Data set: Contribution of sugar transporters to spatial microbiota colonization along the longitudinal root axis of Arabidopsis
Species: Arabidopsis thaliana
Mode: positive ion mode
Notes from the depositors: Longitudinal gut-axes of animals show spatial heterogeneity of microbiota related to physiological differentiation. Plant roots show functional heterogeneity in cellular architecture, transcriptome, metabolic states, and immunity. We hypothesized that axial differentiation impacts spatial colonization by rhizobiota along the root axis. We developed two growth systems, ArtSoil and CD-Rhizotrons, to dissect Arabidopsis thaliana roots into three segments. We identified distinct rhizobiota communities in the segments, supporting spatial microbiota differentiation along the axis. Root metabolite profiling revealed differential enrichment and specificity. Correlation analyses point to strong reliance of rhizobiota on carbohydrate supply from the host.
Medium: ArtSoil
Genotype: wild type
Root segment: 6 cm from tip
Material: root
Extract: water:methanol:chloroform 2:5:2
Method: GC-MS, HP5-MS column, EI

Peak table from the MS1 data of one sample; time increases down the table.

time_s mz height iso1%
653 114.078 2.8e3 -
653 112.061 2.7e3 -
653 274.198 2.6e3 -
653 243.176 2.4e3 -
653 146.086 2.3e3 -
654 100.060 1.4e4 -
654 243.106 7.1e3 -
654 74.049 6.6e3 -
654 115.083 5.1e3 -
654 117.075 9.5e3 -
654 116.069 5.5e3 -
654 128.056 4.7e3 -
654 117.040 4.1e3 -
654 141.077 1.2e4 17
654 111.048 1.1e4 -
654 185.071 6.2e3 -
654 101.049 3.4e3 -
654 217.114 2.5e3 -
654 83.052 9.6e3 -
654 172.098 6.1e3 15
654 275.122 4.8e3 22
654 159.088 3.4e3 -
655 227.147 5.3e3 22
656 221.092 3.4e3 -
659 95.088 2.4e3 -
659 127.115 1.0e4 11
659 69.034 9.5e3 11
659 245.164 9.3e3 23
659 117.041 8.8e3 13
659 139.116 7.8e3 11
659 215.153 7.2e3 -
659 216.160 6.0e3 -
659 111.120 5.5e3 11
659 213.138 5.0e3 22
659 129.041 4.7e3 -
659 231.150 4.2e3 -
659 125.100 3.6e3 -
659 145.071 3.0e3 -
659 96.096 2.5e3 -
659 69.071 8.1e3 -
659 109.104 4.4e3 16
659 229.170 2.5e3 -
659 99.064 2.3e3 -
661 244.140 3.9e3 -
661 155.057 3.0e3 -
661 174.119 3.0e3 -
662 267.096 5.0e3 -
663 341.032 2.5e3 -
663 217.115 5.1e3 19
663 207.041 3.6e3 -
664 221.092 4.7e3 -
666 176.099 5.9e3 -
666 128.093 4.0e3 -
666 348.173 3.6e3 -
667 117.040 1.2e4 -
667 160.085 9.1e3 17
667 130.042 7.5e3 -
667 101.061 5.1e3 -
667 116.090 4.5e3 -
667 174.083 4.2e3 -
667 204.102 4.1e3 -
667 245.078 3.9e3 -
667 349.171 3.8e3 -
667 172.101 3.3e3 -
667 235.123 3.2e3 -
667 307.149 3.0e3 -
667 244.091 2.9e3 -
667 306.149 1.0e4 -
667 216.094 9.4e3 -
667 163.102 9.0e3 -
667 70.029 5.3e3 -
667 292.133 5.1e3 -
667 334.144 5.0e3 32
667 189.135 4.7e3 -
667 142.071 4.2e3 -
667 190.127 2.4e3 -
668 72.041 5.5e3 -
668 132.037 4.8e3 -
668 115.007 2.4e3 -
668 103.017 2.4e3 -
668 83.032 2.3e3 -
668 131.040 1.3e4 -
668 133.046 1.2e4 -
668 140.058 1.3e4 18
668 214.079 1.1e4 24
668 121.541 6.3e3 -
668 112.061 5.7e3 -
668 154.074 4.6e3 -
668 155.081 3.0e3 -
668 114.043 2.8e3 -
668 86.053 2.6e3 -
668 228.130 2.4e3 -
668 66.025 4.8e3 -
668 107.544 2.5e3 -
668 93.546 2.5e3 -
668 222.096 2.8e3 -
669 237.124 4.9e3 -
669 283.163 3.1e3 -
669 146.085 2.8e3 -
669 96.084 1.6e4 -
